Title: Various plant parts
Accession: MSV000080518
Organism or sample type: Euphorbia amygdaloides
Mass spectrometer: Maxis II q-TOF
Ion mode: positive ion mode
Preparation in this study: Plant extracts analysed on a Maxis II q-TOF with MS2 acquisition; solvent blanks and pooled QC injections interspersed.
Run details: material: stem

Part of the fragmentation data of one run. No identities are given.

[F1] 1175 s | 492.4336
(155.023; 3)
(171.016; 2)
(223.121; 3)
(457.386; 9)
(458.393; 5)
(474.420; 3)
(475.399; 100)
(476.400; 38)
(477.400; 11)
(490.422; 3)

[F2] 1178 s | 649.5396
(95.085; 43)
(109.103; 46)
(123.117; 73)
(135.116; 55)
(149.132; 81)
(175.145; 57)
(177.164; 52)
(191.182; 100)
(203.143; 73)
(221.158; 69)
(245.230; 51)
(285.256; 45)
(286.261; 49)
(409.381; 47)
(425.381; 100)
(427.393; 51)
(428.403; 62)
(601.492; 75)

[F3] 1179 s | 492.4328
(171.018; 4)
(223.118; 4)
(239.119; 2)
(457.389; 7)
(458.397; 3)
(474.413; 4)
(475.403; 100)
(476.405; 41)
(477.403; 12)
(490.417; 4)
(492.429; 5)

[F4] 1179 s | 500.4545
(95.086; 9)
(109.103; 10)
(123.120; 8)
(149.135; 11)
(163.150; 10)
(191.181; 13)
(203.185; 8)
(205.197; 28)
(206.204; 5)
(217.197; 11)
(219.212; 13)
(231.214; 12)
(245.231; 9)
(289.218; 6)
(299.275; 10)
(423.401; 100)
(424.403; 28)
(483.423; 7)

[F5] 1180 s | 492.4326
(171.016; 4)
(223.119; 3)
(239.114; 4)
(457.393; 7)
(458.395; 2)
(474.416; 3)
(475.401; 100)
(475.461; 4)
(476.402; 34)
(476.461; 2)
(477.402; 11)
(490.417; 4)

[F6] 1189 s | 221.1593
(79.054; 17)
(91.053; 20)
(93.069; 22)
(105.070; 58)
(107.051; 44)
(109.100; 15)
(119.050; 17)
(119.088; 23)
(133.066; 100)
(133.100; 25)
(134.068; 19)
(135.119; 23)
(147.082; 57)
(151.077; 11)
(175.148; 59)
(203.144; 58)
(204.150; 16)
(221.156; 14)

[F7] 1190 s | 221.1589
(79.053; 9)
(93.070; 5)
(95.084; 7)
(105.069; 36)
(107.048; 15)
(119.050; 9)
(119.086; 15)
(123.044; 5)
(133.065; 100)
(133.102; 8)
(135.119; 17)
(147.082; 54)
(151.079; 18)
(175.149; 38)
(193.162; 6)
(203.145; 34)
(204.153; 5)
(221.158; 23)

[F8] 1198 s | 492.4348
(171.017; 4)
(223.118; 3)
(457.391; 5)
(474.415; 4)
(475.398; 100)
(476.400; 34)
(477.400; 12)

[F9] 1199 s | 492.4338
(171.020; 3)
(457.384; 8)
(458.389; 4)
(474.418; 4)
(475.398; 100)
(476.402; 41)
(477.400; 13)
(490.416; 2)

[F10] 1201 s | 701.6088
(95.084; 22)
(110.103; 28)
(121.108; 29)
(135.113; 41)
(137.180; 28)
(149.131; 19)
(189.165; 18)
(203.178; 66)
(217.200; 52)
(219.209; 31)
(257.237; 21)
(278.229; 29)
(409.386; 100)
(423.404; 57)
(425.392; 30)
(426.373; 19)
(427.315; 19)
(699.624; 20)

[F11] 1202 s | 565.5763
(109.104; 2)
(209.060; 2)
(281.302; 26)
(282.285; 21)
(283.285; 4)
(299.313; 41)
(300.314; 7)
(309.333; 24)
(310.320; 20)
(311.323; 4)
(327.344; 38)
(328.348; 9)
(529.440; 1)
(547.448; 8)
(547.597; 4)
(548.455; 3)
(549.456; 2)
(565.575; 100)
